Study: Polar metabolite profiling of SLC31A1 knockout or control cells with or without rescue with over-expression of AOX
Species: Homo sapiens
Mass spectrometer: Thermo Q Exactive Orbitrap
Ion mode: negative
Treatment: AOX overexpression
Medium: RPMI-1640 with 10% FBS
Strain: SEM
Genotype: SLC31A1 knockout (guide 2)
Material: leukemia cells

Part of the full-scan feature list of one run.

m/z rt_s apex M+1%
85.030 597 2.3e6 -
425.039 599 4.1e6 -
407.028 600 3.1e6 -
341.073 601 3.3e6 -
105.019 604 7.6e6 -
163.025 606 2.7e7 6
207.015 606 2.6e7 6
423.023 606 8.0e6 15
415.037 606 5.3e6 14
422.027 606 1.8e6 -
75.009 607 1.7e7 -
123.999 609 1.8e6 -
75.009 613 1.0e7 -
363.002 616 1.9e6 12
105.019 618 1.6e7 -
170.994 618 2.5e6 -
177.004 618 2.4e6 -
99.009 618 2.1e6 -
96.970 619 3.1e6 -
115.004 624 2.4e6 3
133.014 625 2.0e7 4
94.981 625 4.6e6 -
96.970 625 3.7e6 -
179.056 630 1.3e7 6
321.047 630 2.2e6 -
393.013 631 5.1e6 12
94.981 633 4.4e6 -
135.034 636 1.7e6 -
424.026 637 6.7e6 29
135.030 638 2.2e8 5
207.015 638 5.1e7 7
423.023 642 5.0e7 -
422.027 642 1.2e7 -
129.019 642 2.7e6 -
415.037 642 2.6e6 -
363.038 644 2.2e6 -
565.050 645 2.2e6 21
379.033 645 3.0e6 -
94.981 647 4.1e6 -
402.996 649 5.6e6 10
175.025 651 1.9e7 -
163.025 653 5.6e6 -
129.019 657 2.5e6 -
94.981 660 4.9e6 -
335.007 665 4.4e6 10
341.073 665 2.4e6 -
118.999 667 1.7e7 3
402.012 671 1.7e6 8
335.043 674 1.1e7 12
334.047 674 2.6e6 -
88.988 679 5.3e6 -
267.036 680 4.8e6 9
425.039 680 2.4e6 -
427.054 682 2.8e6 11
165.041 683 3.2e7 6
209.030 683 1.6e7 -
129.019 683 2.4e6 -
88.988 685 6.9e7 -
307.012 686 6.4e6 8
220.940 686 5.7e6 4
148.955 686 1.8e6 -
88.988 696 3.3e7 -
94.981 706 4.1e6 -
442.018 708 2.6e6 -
153.997 713 1.1e8 6
123.999 713 1.4e7 6
191.020 713 1.3e7 5
106.996 713 7.9e6 9
111.009 713 1.8e6 7
152.989 714 5.1e6 -
122.991 714 2.0e6 -
197.987 716 2.0e8 8
338.989 717 1.8e6 -
94.981 723 4.8e6 -
381.049 728 8.9e6 14
337.042 728 2.6e6 12
380.053 728 2.1e6 -
129.019 729 2.8e6 -
173.009 729 1.7e6 8
319.031 734 1.7e6 -
363.038 738 2.0e6 12
153.997 742 2.3e7 -
394.966 742 1.1e7 15
135.030 742 7.3e6 4
257.982 742 1.9e6 -
94.981 745 4.3e6 -
116.983 749 3.7e6 -
337.042 752 4.9e6 12
94.981 752 4.3e6 -
116.983 762 1.7e6 -
347.026 763 1.1e7 14
189.004 765 4.2e6 6
337.042 778 3.6e6 -
127.004 786 4.3e6 -
320.063 800 4.9e6 -
302.052 801 2.3e6 13
94.981 802 3.9e6 -
347.026 822 3.4e6 -
94.981 823 3.6e6 -
94.981 828 3.6e6 -
